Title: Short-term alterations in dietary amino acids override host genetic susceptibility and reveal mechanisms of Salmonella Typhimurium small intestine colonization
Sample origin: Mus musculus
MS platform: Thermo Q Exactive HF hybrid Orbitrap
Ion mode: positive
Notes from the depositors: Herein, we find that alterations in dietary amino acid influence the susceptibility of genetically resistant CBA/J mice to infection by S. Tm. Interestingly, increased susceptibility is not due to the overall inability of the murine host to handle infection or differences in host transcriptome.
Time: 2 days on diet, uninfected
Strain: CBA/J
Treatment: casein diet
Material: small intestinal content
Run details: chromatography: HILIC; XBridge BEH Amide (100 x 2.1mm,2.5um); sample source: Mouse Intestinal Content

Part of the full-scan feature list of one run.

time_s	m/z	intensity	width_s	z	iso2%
75	378.212	7.1e6	5	1	-
75	362.217	4.7e6	5	1	-
77	322.186	3.8e6	4	1	-
77	334.186	7.9e6	4	1	-
78	318.191	3.9e6	5	1	-
79	410.221	6.9e6	5	1	4
81	207.159	5.8e6	1	-	-
82	326.378	6.1e6	4	1	3
83	226.180	9.1e6	4	1	-
83	207.159	1.6e7	4	1	-
83	244.191	9.8e6	4	1	-
84	595.349	3.4e7	5	1	5
84	593.333	1.4e7	5	1	-
84	224.186	5.6e6	4	1	-
84	290.160	4.0e6	4	-	-
84	332.331	6.1e6	4	1	3
85	304.300	6.6e6	4	1	3
87	251.185	6.8e6	4	1	-
88	354.336	1.2e7	4	1	2
88	318.279	6.3e6	4	1	2
90	394.226	1.3e7	5	1	5
91	320.295	6.6e6	3	1	-
91	356.352	2.5e7	4	1	3
91	370.331	1.1e7	4	1	3
92	426.321	1.5e7	4	1	4
92	596.416	1.3e7	4	1	5
92	524.371	7.6e6	4	1	5
92	334.274	6.7e6	4	1	-
93	347.298	4.0e8	4	1	2
93	496.340	5.8e7	4	1	4
93	358.368	1.6e7	4	1	3
93	520.340	1.5e7	4	1	4
93	550.341	1.4e7	4	1	6
93	577.373	1.3e7	3	1	9
93	522.355	1.2e7	4	1	4
93	564.356	1.1e7	4	1	5
93	372.347	7.9e6	4	1	-
93	594.400	7.8e6	4	1	-
93	544.340	4.6e6	4	1	11
93	548.325	4.1e6	4	1	-
93	480.278	7.2e6	5	1	6
93	130.159	6.5e6	3	1	-
93	593.333	5.3e6	4	1	-
93	515.315	5.0e7	4	1	4
94	498.288	2.3e7	5	1	4
94	513.299	5.9e6	5	1	-
94	100.076	4.4e6	8	1	-
95	997.585	4.0e6	3	1	-
96	500.304	7.9e7	5	1	5
96	482.293	2.8e7	6	1	6
97	464.283	2.6e7	6	1	5
97	999.600	8.6e6	4	1	22
97	517.330	1.1e8	6	1	5
97	496.273	8.8e6	7	-	-
97	514.283	5.1e6	6	-	-
99	531.310	2.8e7	7	1	4
101	247.108	4.9e6	2	-	-
105	247.108	5.8e6	4	-	-
107	577.373	7.8e6	5	1	7
107	594.400	4.9e6	5	1	-
108	347.298	2.2e8	4	1	-
108	598.431	4.4e6	4	1	8
109	247.108	9.6e6	3	-	-
109	349.305	4.0e6	4	1	-
111	482.347	3.9e6	5	1	6
111	564.356	6.7e6	4	1	6
112	247.108	6.3e7	5	1	4
112	229.097	8.4e6	4	1	5
112	493.208	2.5e7	4	1	8
113	123.055	9.1e6	1	-	-
114	123.055	1.9e7	1	-	-
116	195.123	7.7e6	7	1	1
117	123.055	3.2e7	3	1	-
117	123.055	3.1e7	3	1	-
121	123.055	1.1e7	1	-	-
123	550.341	7.2e6	14	1	4
127	515.315	2.6e7	18	1	3
127	498.288	1.6e7	13	1	4
127	522.355	2.2e7	13	1	-
129	510.355	5.2e6	12	-	-
131	524.371	6.2e7	12	1	-
131	520.340	1.6e7	12	-	-
131	513.299	4.3e6	12	1	-
132	220.118	1.2e7	2	-	-
132	496.340	1.1e8	12	1	-
132	521.343	4.7e6	12	-	-
133	498.346	4.6e6	12	1	-
137	482.293	2.7e7	26	1	-
141	500.304	8.3e7	16	-	-
142	139.050	9.9e6	2	-	-
142	501.307	2.4e7	16	-	-
142	999.600	1.1e7	16	1	20
143	517.331	1.3e8	18	-	-
143	482.324	7.2e6	14	-	-
143	519.326	4.9e6	18	-	-
143	497.276	4.3e6	16	1	7
144	139.050	1.9e7	3	1	-
145	518.334	3.7e7	17	1	3
145	496.273	1.5e7	16	-	-
145	514.283	1.1e7	15	-	-
147	464.283	3.5e7	23	1	4
147	580.351	4.0e6	17	1	6
149	500.249	2.1e7	8	1	4
150	531.310	7.9e7	31	1	5
155	503.315	7.2e6	16	-	-
155	176.074	4.1e6	1	-	-
157	176.074	5.7e6	2	-	-
160	176.074	7.1e6	3	-	-
160	124.039	6.1e6	1	1	-
162	124.039	5.0e6	4	-	-
165	74.096	4.0e6	3	-	-
166	74.096	4.5e6	1	-	-
167	252.109	3.5e7	3	-	-
167	487.237	4.1e6	10	-	-
168	136.062	6.2e6	3	-	-
168	486.233	1.6e7	10	-	-
169	252.109	4.1e7	2	-	-
170	252.109	4.4e7	1	1	-
170	136.062	7.4e6	1	1	-
170	74.096	6.0e6	4	1	-
172	74.096	5.7e6	2	-	-
172	74.096	5.5e6	2	-	-
173	493.281	8.2e6	11	1	5
188	137.046	5.6e6	2	-	-
190	137.046	6.9e6	1	-	-
190	358.143	5.7e6	16	-	-
191	534.328	1.2e8	20	1	-
191	535.321	1.6e7	20	-	-
191	1031.590	4.5e7	17	1	21
191	499.292	1.3e7	19	-	-
191	137.046	8.1e6	3	1	-
191	1029.574	4.6e6	18	-	-
192	1048.616	5.4e6	17	1	-
192	536.324	4.8e6	19	-	-
192	533.325	4.1e8	20	-	-
192	498.288	4.5e7	20	-	-
192	514.283	1.4e7	18	-	-
193	232.154	4.0e6	7	-	-
195	137.046	6.9e6	4	-	-
195	531.310	3.1e7	18	1	-
197	245.186	6.9e6	12	-	-
198	114.066	5.7e6	1	-	-
199	114.066	1.8e7	1	-	-
200	114.066	3.4e7	1	-	-
202	114.066	4.6e7	3	1	-
204	114.066	4.8e7	3	1	-
204	137.046	8.6e6	2	-	-
204	529.294	8.0e6	14	1	-
206	137.046	1.7e7	2	-	-
207	114.066	4.0e7	3	-	-
207	137.046	2.3e7	1	1	-
208	137.046	2.6e7	1	1	-
209	137.046	2.8e7	5	1	-
209	480.278	6.7e7	37	1	-
215	533.349	4.4e6	3	1	-
217	533.349	4.8e6	3	-	-
219	518.305	5.4e6	33	-	-
219	536.334	5.0e6	21	-	-
222	133.331	4.6e6	18	-	-
222	534.328	2.7e8	22	-	-
222	535.321	3.5e7	21	-	-
222	1048.616	2.4e7	19	-	-
222	462.267	2.1e7	22	-	-
223	463.270	5.9e6	20	-	-
223	533.349	5.5e6	7	-	-
224	1031.590	7.9e7	19	1	22
224	498.288	6.3e7	21	1	-
224	536.324	1.0e7	21	-	-
225	104.107	2.4e7	1	-	-
226	104.107	6.9e7	1	-	-
228	533.325	8.9e8	22	-	-
228	535.331	4.3e7	21	-	-
228	1049.619	1.4e7	19	-	-
228	133.329	6.1e6	12	-	-
228	104.107	1.2e8	1	1	-
228	1040.103	5.0e6	15	2	-
229	104.107	1.9e8	1	1	-
229	104.107	2.7e8	1	1	-
229	533.306	6.3e6	13	1	-
230	533.349	4.6e6	4	-	-
230	104.107	3.4e8	1	-	-
232	104.107	4.3e8	1	-	-
233	105.110	3.7e7	2	-	-
234	531.310	4.7e6	12	1	-
235	104.107	7.1e8	1	1	-
236	148.133	6.6e6	2	-	-
237	104.107	6.0e8	1	1	-
237	518.295	4.8e6	34	1	-
237	104.107	5.1e8	1	1	-
238	148.133	1.4e7	2	-	-
239	516.299	1.2e8	35	1	-
240	148.133	1.7e7	2	-	-
241	104.107	1.2e8	3	-	-
241	632.405	1.6e7	6	1	6
242	574.352	8.8e6	7	1	5
242	105.110	4.8e6	3	-	-
244	76.076	5.7e6	6	1	-
246	104.107	3.5e7	2	-	-
248	104.107	2.7e7	1	1	-
250	112.050	4.1e6	1	-	-
251	112.050	1.5e7	1	-	-
252	112.050	3.1e7	2	-	-
253	112.050	3.5e7	1	-	-
254	531.310	6.1e6	11	-	-
254	228.098	6.1e6	3	-	-
254	112.050	4.0e7	2	1	-
255	434.326	6.3e6	10	1	-
255	104.107	1.1e7	1	-	-
255	104.107	9.8e6	2	-	-
256	112.050	4.1e7	3	1	-
256	104.107	9.4e6	1	-	-
256	228.098	6.8e6	2	1	-
257	112.050	3.9e7	1	-	-
257	455.188	4.9e7	8	1	3
258	137.046	7.3e6	2	-	-
259	112.050	4.0e7	2	-	-
259	137.046	1.1e7	1	-	-
259	104.107	7.3e6	2	-	-
259	269.088	4.5e6	2	-	-
260	112.050	4.0e7	5	-	-
260	74.096	3.9e6	2	-	-
260	137.046	1.7e7	1	-	-
260	528.317	7.9e6	13	-	-
260	104.107	6.7e6	2	-	-
261	496.178	1.1e7	5	1	3
261	269.088	8.7e6	2	-	-
262	526.314	1.9e7	6	1	-
262	141.034	5.2e6	3	1	-
262	269.088	9.2e6	2	1	-
263	141.034	5.2e6	1	1	-
263	137.046	2.4e7	4	1	-
264	537.169	3.9e6	6	1	4
264	269.088	9.2e6	1	-	-
264	104.107	5.1e6	3	-	-
264	137.046	2.3e7	1	-	-
265	104.107	4.7e6	1	-	-
265	137.046	1.9e7	1	-	-
269	152.057	7.5e6	1	-	-
269	229.155	1.9e7	6	1	1
270	152.057	2.6e7	1	-	-
271	152.057	5.5e7	1	1	-
272	152.057	6.8e7	2	1	-
272	268.104	2.8e7	6	1	-
272	563.336	1.1e7	7	1	3
272	546.309	9.6e6	7	-	-
280	137.071	5.5e6	1	-	-
282	137.071	9.7e6	1	-	-
283	137.071	1.2e7	2	-	-
284	137.071	1.3e7	4	1	-
285	205.126	4.7e6	6	1	1
286	204.123	4.8e7	6	-	-
287	74.096	3.9e6	8	-	-
288	120.081	6.2e6	1	-	-
288	146.092	4.2e6	3	1	-
289	120.081	1.9e7	1	-	-
289	208.116	5.0e6	2	-	-
290	191.089	3.9e6	2	-	-
290	189.074	5.9e6	2	-	-
291	120.081	7.9e7	2	-	-
291	103.054	6.3e6	1	-	-
292	205.097	8.6e7	7	1	-
292	188.071	6.3e7	7	1	1
292	208.116	9.0e6	6	1	1
292	191.089	6.0e6	3	1	-
292	409.187	9.7e6	6	1	3
292	120.081	1.4e8	2	-	-
292	174.136	1.4e7	2	-	-
292	288.191	4.5e6	6	1	-
293	166.086	2.9e8	3	-	-
293	174.136	1.8e7	1	-	-
294	120.081	1.4e8	2	1	-
294	103.054	1.2e7	6	-	-
294	128.131	6.3e6	3	-	-
294	167.090	3.0e7	7	1	1
294	227.079	4.9e6	7	-	-
295	128.131	6.9e6	2	-	-
295	217.155	6.8e6	5	-	-
295	174.136	2.1e7	4	1	-
295	206.101	4.3e6	1	-	-
296	120.081	1.4e8	4	-	-
297	132.102	1.5e7	1	-	-
297	120.081	8.1e7	2	-	-
297	128.131	4.8e6	2	-	-
297	429.270	4.5e6	10	1	-
297	86.097	1.1e7	1	-	-
298	132.102	4.2e7	1	-	-
298	146.118	7.0e6	1	-	-
298	120.081	5.0e7	2	-	-
298	132.102	1.1e8	1	-	-
299	146.118	1.1e7	1	-	-
299	86.097	4.2e7	1	1	-
300	146.118	1.2e7	1	-	-
300	86.097	5.6e7	2	-	-
300	86.097	6.8e7	1	-	-
301	86.097	7.1e7	1	-	-
301	86.097	8.1e7	1	-	-
301	146.118	1.1e7	2	1	1
302	133.105	2.3e7	3	1	1
302	87.100	5.2e6	5	1	-
302	86.097	8.8e7	2	1	-
302	263.139	9.4e6	6	-	-
302	146.118	7.0e6	2	-	-
303	132.102	3.6e8	2	1	-
303	86.097	9.3e7	3	1	-
305	166.086	1.1e7	3	-	-
305	132.102	2.5e8	2	-	-
306	166.086	7.0e6	1	-	-
306	86.097	3.0e7	1	-	-
307	133.105	7.5e6	2	-	-
308	132.102	7.1e7	2	-	-
308	86.097	1.2e7	1	-	-
309	254.161	8.1e7	6	1	-
310	229.155	7.5e6	5	-	-
311	86.097	4.1e6	2	-	-
312	611.267	1.5e7	5	1	7
312	229.155	8.6e6	2	-	-
312	513.299	3.8e6	5	1	5
315	132.102	1.8e7	1	-	-
316	132.102	5.0e7	1	1	-
317	86.097	2.0e7	2	-	-
317	86.097	2.7e7	1	-	-
317	86.097	3.7e7	1	-	-
318	132.102	1.1e8	1	-	-
318	86.097	5.5e7	1	-	-
318	132.102	1.6e8	1	-	-
318	229.155	1.1e7	7	1	-
319	86.097	7.3e7	1	-	-
320	86.097	8.3e7	2	1	-
320	215.139	2.3e7	5	1	1
320	132.102	2.1e8	2	1	-
321	86.097	7.9e7	1	-	-
321	644.394	5.6e6	4	1	6
321	86.097	8.4e7	2	-	-
321	513.299	2.7e7	5	1	5
321	203.139	8.5e6	2	-	-
322	132.102	1.9e8	3	-	-
323	86.097	5.7e7	2	-	-
324	133.105	5.9e6	2	-	-
327	132.102	1.0e7	1	-	-
328	122.924	5.1e6	1	-	-
331	122.924	1.1e7	1	-	-
331	118.086	4.8e6	2	-	-
331	156.042	8.2e6	1	-	-
331	118.086	1.7e7	1	-	-
331	122.924	1.2e7	3	1	15
331	206.886	4.2e6	3	-	-
332	290.847	7.0e6	4	1	1
333	150.058	9.1e6	1	-	-
333	119.089	8.6e6	2	-	-
334	157.046	5.6e6	3	1	8
334	118.086	4.5e8	2	1	-
334	156.042	1.1e8	3	1	7
334	150.058	3.4e7	2	-	-
334	225.970	4.0e6	4	1	14
335	513.299	8.3e6	7	1	5
335	118.086	5.1e8	1	1	-
335	133.032	1.2e7	2	-	-
336	150.058	4.6e7	1	-	-
336	118.086	6.2e8	1	1	-
336	150.058	5.2e7	1	1	4
336	273.121	2.4e7	4	1	6
336	133.032	1.3e7	3	-	-
337	118.086	6.2e8	2	1	-
337	235.165	1.0e7	4	1	-
338	118.086	5.4e8	2	-	-
339	119.090	2.3e7	1	-	-
340	118.086	2.6e8	2	1	-
343	162.112	5.0e6	1	-	-
344	614.285	8.3e6	6	-	-
344	189.123	6.2e6	6	-	-
345	613.282	2.9e7	6	-	-
345	578.230	4.4e6	3	1	5
345	261.144	4.2e6	4	1	-
345	259.092	3.8e7	4	1	1
345	320.145	9.1e6	4	1	1
345	165.131	9.2e6	4	1	-
345	170.163	4.4e6	4	-	-
345	171.169	4.6e8	4	1	1
345	162.112	6.4e7	4	1	-
345	172.172	3.1e7	4	1	1
346	517.178	1.1e7	4	1	4
346	163.116	4.6e6	4	1	-
347	118.086	1.0e7	2	-	-
348	539.159	5.8e6	4	-	-
348	555.133	4.2e6	5	-	-
348	265.112	6.0e6	2	-	-
348	74.096	3.9e6	3	1	-
349	118.086	8.7e6	4	-	-
350	265.112	8.1e6	4	1	5
353	153.158	4.4e6	2	1	-
354	153.158	4.9e6	1	1	-
355	153.158	4.9e6	2	-	-
356	118.086	7.8e6	2	-	-
356	695.378	5.9e6	5	1	6
357	118.086	1.4e7	1	-	-
357	182.081	7.2e6	1	-	-
357	72.081	4.5e6	1	-	-
359	118.086	3.9e7	1	-	-
359	72.081	1.5e7	1	1	-
360	72.081	1.8e7	1	1	-
